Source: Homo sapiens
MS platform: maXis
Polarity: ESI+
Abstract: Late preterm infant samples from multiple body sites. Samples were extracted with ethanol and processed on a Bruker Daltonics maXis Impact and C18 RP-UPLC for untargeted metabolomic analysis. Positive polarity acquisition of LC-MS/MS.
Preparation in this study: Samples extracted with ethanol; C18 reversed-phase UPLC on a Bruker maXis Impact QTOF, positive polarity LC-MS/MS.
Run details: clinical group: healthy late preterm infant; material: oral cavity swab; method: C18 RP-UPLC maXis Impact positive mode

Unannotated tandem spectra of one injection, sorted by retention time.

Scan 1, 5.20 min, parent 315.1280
245.085 / 28; 228.078 / 43; 227.074 / 323; 199.078 / 50; 171.084 / 22; 150.066 / 85; 149.062 / 999; 106.038 / 28; 105.036 / 369

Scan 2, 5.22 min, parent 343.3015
241.239 / 145; 240.236 / 999; 183.177 / 57; 163.079 / 154; 109.103 / 20; 105.036 / 204; 95.087 / 21; 85.102 / 22

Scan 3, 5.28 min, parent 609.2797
593.290 / 108; 592.287 / 428; 591.284 / 999; 590.275 / 66; 589.270 / 163; 575.285 / 168; 574.273 / 86; 573.274 / 197; 571.257 / 72; 557.276 / 111; 550.242 / 98; 549.240 / 304; 503.232 / 64; 489.216 / 137; 429.192 / 79; 416.203 / 82; 415.192 / 270; 414.190 / 757; 413.181 / 265; 399.166 / 229; 396.178 / 67; 395.170 / 66; 387.175 / 144; 369.158 / 100; 295.138 / 81; 293.123 / 64; 277.126 / 127; 239.111 / 65; 238.101 / 122; 237.095 / 494; 236.086 / 154; 235.078 / 148; 227.146 / 148; 223.079 / 72; 211.079 / 123; 143.088 / 65

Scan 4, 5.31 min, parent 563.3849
563.385 / 999; 561.350 / 93; 561.259 / 62; 560.342 / 13; 505.327 / 9; 415.243 / 12; 398.225 / 9; 397.230 / 27; 381.285 / 12; 373.193 / 19; 371.182 / 12; 369.201 / 12; 355.181 / 15; 353.196 / 9; 351.192 / 11; 346.126 / 10; 337.107 / 11; 323.189 / 18; 321.170 / 10; 286.102 / 11; 261.109 / 20; 250.073 / 12; 245.140 / 33; 227.131 / 71; 226.070 / 14; 201.130 / 12; 189.114 / 15; 185.086 / 17; 171.103 / 8; 166.043 / 9; 153.094 / 14; 149.098 / 12; 149.061 / 11; 125.097 / 27; 121.065 / 12; 105.071 / 12

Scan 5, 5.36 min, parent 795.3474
411.279 / 43; 411.174 / 40; 410.266 / 84; 410.173 / 245; 409.263 / 313; 409.169 / 999; 407.247 / 51; 309.154 / 20

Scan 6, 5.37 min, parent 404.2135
402.293 / 24; 401.300 / 25; 275.203 / 29; 269.179 / 41; 267.123 / 28; 240.084 / 26; 229.147 / 148; 163.077 / 57; 155.111 / 33; 149.060 / 24; 147.067 / 74; 135.118 / 30; 130.062 / 25; 129.054 / 60; 125.098 / 48; 122.070 / 63; 121.103 / 22; 121.067 / 759; 111.044 / 64; 109.103 / 103; 106.073 / 51; 105.072 / 999; 105.038 / 50; 99.042 / 23; 95.050 / 28; 93.071 / 133; 85.030 / 44

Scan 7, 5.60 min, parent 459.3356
459.334 / 999; 457.321 / 110; 457.272 / 36; 457.195 / 12; 425.184 / 15; 365.169 / 16; 265.094 / 16; 261.106 / 16; 223.083 / 13; 173.096 / 15; 161.064 / 18; 149.062 / 20; 135.119 / 14; 121.066 / 13; 107.089 / 16; 105.035 / 20

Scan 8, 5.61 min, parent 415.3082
415.309 / 999; 413.293 / 118; 397.295 / 22; 161.098 / 17; 149.060 / 32; 109.102 / 17

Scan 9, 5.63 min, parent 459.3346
459.335 / 999; 457.318 / 140; 457.266 / 21; 457.216 / 21; 353.204 / 13; 277.099 / 12; 247.081 / 15; 233.074 / 22; 183.081 / 16; 161.061 / 18; 153.130 / 19; 149.063 / 28; 145.100 / 24; 127.114 / 20; 105.034 / 24; 95.087 / 21

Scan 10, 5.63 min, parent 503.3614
503.362 / 999; 501.341 / 103; 501.294 / 53; 501.243 / 25; 500.286 / 15; 471.220 / 21; 459.228 / 13; 441.219 / 18; 399.204 / 14; 319.186 / 19; 305.158 / 40; 293.162 / 31; 285.065 / 13; 283.101 / 70; 265.148 / 17; 263.113 / 18; 263.082 / 15; 261.114 / 43; 261.088 / 18; 251.073 / 13; 249.098 / 32; 237.096 / 24; 227.071 / 20; 211.077 / 17; 191.075 / 25; 179.073 / 14; 167.074 / 46; 163.078 / 20; 159.118 / 15; 153.058 / 33; 149.063 / 17; 145.068 / 18; 143.108 / 13; 133.066 / 25; 121.102 / 26; 107.054 / 14

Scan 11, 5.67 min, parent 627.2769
627.277 / 333; 625.334 / 64; 625.047 / 162; 624.042 / 999; 623.038 / 48; 612.775 / 59; 612.268 / 88; 607.271 / 85; 606.264 / 66; 595.456 / 47; 593.300 / 58; 591.277 / 53; 589.264 / 54; 576.290 / 213; 575.287 / 607; 565.239 / 57; 557.277 / 81; 542.017 / 81; 505.212 / 50; 471.194 / 54; 457.185 / 142; 453.186 / 64; 440.171 / 51; 439.172 / 121; 401.181 / 50; 400.174 / 53; 399.170 / 65; 398.189 / 85; 325.136 / 65; 263.083 / 62; 227.132 / 170; 224.086 / 48; 223.076 / 77; 187.113 / 60; 177.116 / 56; 133.088 / 53

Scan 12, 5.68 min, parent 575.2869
575.285 / 999; 558.279 / 170; 557.277 / 285; 401.184 / 157; 400.170 / 177; 399.194 / 170; 399.169 / 150; 398.194 / 342; 397.184 / 185; 383.171 / 156; 382.196 / 132; 365.145 / 293; 355.137 / 146; 341.120 / 123; 338.112 / 189; 337.109 / 996; 327.105 / 150; 315.104 / 193; 294.129 / 110; 277.125 / 168; 263.145 / 128; 263.111 / 110; 261.113 / 619; 249.094 / 215; 239.071 / 183; 237.094 / 136; 236.085 / 114; 225.092 / 284; 224.084 / 388; 223.079 / 797; 211.080 / 337; 187.116 / 177; 147.082 / 246; 145.068 / 135; 133.068 / 283; 107.051 / 241

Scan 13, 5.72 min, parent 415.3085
415.308 / 999; 413.295 / 216; 406.262 / 20; 405.260 / 30; 399.203 / 32; 257.076 / 22; 229.077 / 28; 225.090 / 22; 177.134 / 21; 149.063 / 44; 105.035 / 25

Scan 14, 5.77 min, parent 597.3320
597.334 / 999; 595.350 / 792; 595.258 / 108; 594.338 / 111; 578.302 / 98; 577.301 / 163; 576.289 / 158; 559.289 / 309; 558.278 / 119; 409.223 / 172; 401.180 / 130; 389.174 / 106; 387.200 / 134; 385.182 / 106; 371.214 / 105; 296.139 / 99; 295.136 / 167; 279.142 / 167; 278.133 / 89; 277.124 / 156; 245.137 / 98; 227.134 / 93; 224.084 / 89; 223.080 / 184; 211.079 / 122; 197.063 / 96; 189.116 / 89; 187.116 / 344; 173.097 / 139; 147.084 / 197; 145.067 / 156; 135.083 / 106; 133.065 / 157; 125.098 / 101; 121.066 / 123; 107.050 / 367

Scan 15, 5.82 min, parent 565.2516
563.361 / 516; 562.351 / 233; 505.233 / 104; 488.228 / 137; 487.218 / 302; 459.229 / 93; 456.194 / 82; 455.191 / 172; 371.218 / 102; 337.109 / 98; 333.153 / 147; 323.168 / 114; 281.156 / 117; 280.149 / 181; 279.142 / 481; 267.090 / 364; 239.094 / 130; 237.097 / 186; 226.086 / 150; 225.078 / 410; 224.082 / 130; 223.078 / 625; 211.079 / 134; 208.074 / 402; 207.067 / 771; 197.083 / 532; 181.053 / 999; 180.080 / 95; 179.072 / 105; 165.056 / 121; 159.048 / 91; 151.079 / 85; 133.066 / 178; 125.097 / 90; 123.046 / 109; 107.050 / 97

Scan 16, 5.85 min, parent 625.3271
625.327 / 76; 623.039 / 265; 622.036 / 999; 558.024 / 39; 541.014 / 25; 540.012 / 114; 477.994 / 50; 475.998 / 25; 455.992 / 22; 437.219 / 20; 393.976 / 25

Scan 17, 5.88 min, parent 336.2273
336.226 / 999; 294.247 / 360; 276.242 / 270; 273.103 / 159; 248.090 / 178; 247.087 / 348; 245.071 / 149; 229.081 / 132; 217.075 / 277; 215.061 / 175; 215.025 / 253; 197.013 / 171; 179.001 / 133; 151.076 / 161; 150.062 / 213; 149.061 / 345; 133.104 / 164; 109.100 / 191; 107.088 / 182; 105.035 / 300; 95.088 / 133; 93.072 / 208; 89.025 / 170

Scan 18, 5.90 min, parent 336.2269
336.223 / 999; 294.245 / 497; 267.059 / 305; 248.086 / 245; 245.108 / 296; 229.079 / 375; 215.028 / 570; 197.015 / 264; 178.999 / 261; 150.063 / 541; 149.059 / 245; 145.103 / 430; 105.036 / 681; 95.050 / 379; 89.021 / 391

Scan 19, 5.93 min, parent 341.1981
341.198 / 572; 285.129 / 56; 284.089 / 38; 269.139 / 65; 164.080 / 94; 163.077 / 999; 137.061 / 45; 133.103 / 37; 125.097 / 43; 119.086 / 54; 109.101 / 61; 107.086 / 37; 106.038 / 85; 105.035 / 981; 95.088 / 49; 93.070 / 36

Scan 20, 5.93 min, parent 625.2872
623.039 / 261; 622.036 / 999; 558.023 / 40; 541.017 / 21; 540.012 / 116; 477.994 / 47; 476.000 / 25; 455.992 / 23; 393.974 / 25; 295.137 / 32

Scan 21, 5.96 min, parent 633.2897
633.289 / 999; 631.411 / 77; 631.261 / 176; 631.146 / 14; 622.036 / 24; 621.781 / 27; 615.282 / 23; 613.273 / 25; 612.775 / 36; 612.266 / 17; 593.321 / 22; 592.309 / 34; 577.300 / 15; 576.294 / 23; 575.293 / 42; 557.271 / 26; 415.258 / 16; 398.190 / 17; 369.200 / 24; 367.187 / 18; 365.147 / 18; 337.105 / 32; 335.225 / 39; 333.207 / 14; 329.184 / 18; 325.132 / 38; 321.208 / 32; 319.188 / 24; 311.138 / 16; 293.123 / 36; 261.111 / 16; 237.090 / 15; 223.080 / 14; 189.118 / 15; 133.088 / 24; 107.088 / 17

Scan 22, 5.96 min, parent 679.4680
679.468 / 999; 677.451 / 93; 677.316 / 29; 676.433 / 14; 622.029 / 11; 385.198 / 15; 369.211 / 18; 368.218 / 35; 367.213 / 148; 367.155 / 27; 366.238 / 14; 366.144 / 109; 365.234 / 53; 365.199 / 30; 365.140 / 440; 363.129 / 17; 349.145 / 17; 338.111 / 43; 337.241 / 19; 337.202 / 12; 337.108 / 237; 336.224 / 13; 335.224 / 60; 335.193 / 17; 333.206 / 18; 245.046 / 11; 163.075 / 14

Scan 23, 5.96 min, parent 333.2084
333.207 / 66; 331.193 / 77; 247.092 / 97; 233.071 / 21; 233.028 / 20; 231.098 / 24; 229.079 / 55; 215.023 / 56; 199.074 / 22; 197.017 / 42; 150.065 / 155; 149.061 / 999; 107.086 / 33; 106.039 / 35; 105.072 / 26; 105.034 / 289; 95.088 / 23; 93.069 / 31

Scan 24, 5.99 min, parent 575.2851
575.286 / 86; 573.272 / 77; 401.182 / 29; 398.190 / 40; 383.171 / 27; 369.230 / 37; 339.114 / 32; 338.113 / 176; 337.108 / 999; 335.219 / 28; 311.132 / 110; 295.137 / 55; 293.121 / 80; 280.149 / 45; 278.134 / 27; 277.125 / 80; 267.103 / 37; 265.090 / 68; 263.145 / 38; 262.116 / 77; 261.112 / 559; 249.094 / 95; 247.083 / 33; 245.142 / 37; 239.072 / 152; 227.130 / 100; 227.073 / 29; 223.077 / 120; 221.099 / 28; 211.075 / 41; 189.116 / 79; 147.082 / 37; 133.067 / 50; 131.050 / 27; 125.096 / 57; 107.051 / 35

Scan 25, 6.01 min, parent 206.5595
197.015 / 822; 179.001 / 645; 160.994 / 250; 150.987 / 258; 117.001 / 84; 106.036 / 86; 105.036 / 999; 95.048 / 219; 77.039 / 173; 56.971 / 60

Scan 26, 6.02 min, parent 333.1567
215.025 / 73; 197.014 / 48; 179.004 / 28; 150.065 / 107; 149.061 / 999; 106.038 / 27; 105.035 / 315

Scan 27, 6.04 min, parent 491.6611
476.114 / 81; 475.111 / 292; 390.099 / 21; 389.095 / 94; 372.087 / 26; 371.084 / 130; 345.068 / 34; 336.097 / 22; 335.103 / 125; 334.100 / 999; 285.067 / 88; 273.080 / 25; 267.056 / 66; 215.025 / 110; 197.014 / 65; 179.003 / 38; 150.065 / 64; 149.061 / 612; 106.038 / 31; 105.035 / 398

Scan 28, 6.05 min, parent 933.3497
638.244 / 37; 637.242 / 106; 622.234 / 22; 621.233 / 113; 620.233 / 346; 619.231 / 999; 469.052 / 88

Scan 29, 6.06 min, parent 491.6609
476.115 / 93; 475.111 / 319; 390.098 / 21; 389.095 / 100; 372.088 / 29; 371.084 / 137; 345.068 / 37; 336.098 / 24; 335.103 / 122; 334.100 / 999; 285.068 / 106; 273.080 / 29; 267.057 / 69; 215.025 / 126; 197.014 / 74; 179.003 / 42; 160.993 / 23; 150.064 / 70; 149.061 / 703; 106.038 / 39; 105.035 / 468

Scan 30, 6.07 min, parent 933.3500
669.337 / 33; 638.245 / 37; 637.242 / 106; 622.237 / 23; 621.231 / 110; 620.235 / 354; 619.231 / 999; 469.052 / 85

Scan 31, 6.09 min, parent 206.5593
198.019 / 112; 197.015 / 999; 180.005 / 103; 179.003 / 701; 169.000 / 139; 160.993 / 392; 150.985 / 99; 149.066 / 137; 106.043 / 103; 105.036 / 987; 95.050 / 342; 77.041 / 173

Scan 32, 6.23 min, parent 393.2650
393.265 / 999; 391.247 / 361; 374.242 / 67; 373.229 / 272; 355.222 / 140; 337.212 / 80; 277.107 / 62; 247.081 / 53; 125.094 / 48; 105.034 / 63

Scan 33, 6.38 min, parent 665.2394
371.214 / 38; 353.128 / 31; 352.125 / 224; 351.123 / 999; 338.111 / 148; 337.107 / 735

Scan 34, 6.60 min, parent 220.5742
216.026 / 60; 215.024 / 999; 212.991 / 34; 198.017 / 46; 197.013 / 777; 179.002 / 345; 168.995 / 103; 160.991 / 140; 151.987 / 57; 150.983 / 244; 132.973 / 45; 117.004 / 43; 106.038 / 33; 105.035 / 697; 95.049 / 117; 81.036 / 38; 77.041 / 56

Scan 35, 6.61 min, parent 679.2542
677.343 / 40; 659.330 / 35; 366.142 / 141; 365.138 / 628; 353.202 / 61; 339.112 / 23; 338.110 / 187; 337.106 / 999; 335.193 / 61

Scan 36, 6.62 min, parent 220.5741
219.015 / 49; 216.026 / 54; 215.024 / 999; 212.984 / 47; 198.016 / 78; 197.013 / 604; 180.008 / 58; 179.002 / 277; 168.997 / 107; 161.098 / 49; 160.992 / 147; 150.985 / 291; 148.992 / 51; 105.035 / 906; 95.051 / 130; 77.039 / 87

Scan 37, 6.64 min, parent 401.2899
401.290 / 999; 399.306 / 72; 215.022 / 38; 197.012 / 39; 193.128 / 22; 163.077 / 105; 149.064 / 42; 105.035 / 94

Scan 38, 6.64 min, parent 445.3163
445.316 / 999; 443.338 / 67; 443.297 / 213; 437.192 / 82; 419.179 / 112; 401.177 / 34; 163.077 / 88; 157.101 / 27; 151.042 / 31; 149.135 / 30; 149.063 / 44; 105.033 / 38; 95.086 / 32

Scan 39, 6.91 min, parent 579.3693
539.294 / 111; 496.269 / 108; 495.265 / 281; 452.242 / 106; 451.236 / 359; 407.209 / 283; 363.183 / 130; 291.236 / 220; 248.216 / 103; 247.209 / 451; 221.142 / 115; 188.107 / 124; 177.115 / 499; 166.093 / 204; 165.093 / 201; 147.082 / 189; 146.097 / 124; 144.079 / 369; 133.088 / 999; 124.083 / 201; 121.067 / 400; 102.069 / 210; 89.061 / 603

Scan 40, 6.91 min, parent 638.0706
636.451 / 30; 636.387 / 73; 635.443 / 63; 495.263 / 54; 451.234 / 80; 407.211 / 77; 373.231 / 103; 365.143 / 40; 356.226 / 90; 355.220 / 400; 341.200 / 29; 339.217 / 40; 338.213 / 266; 338.112 / 30; 337.209 / 999; 337.110 / 102; 320.203 / 35; 319.198 / 156; 291.235 / 89; 247.209 / 119; 221.141 / 29; 188.105 / 33; 177.115 / 124; 166.093 / 103; 165.092 / 42; 147.082 / 28; 146.096 / 40; 144.079 / 89; 133.087 / 207; 124.084 / 36; 121.066 / 80; 102.070 / 42; 89.061 / 125; 87.046 / 36
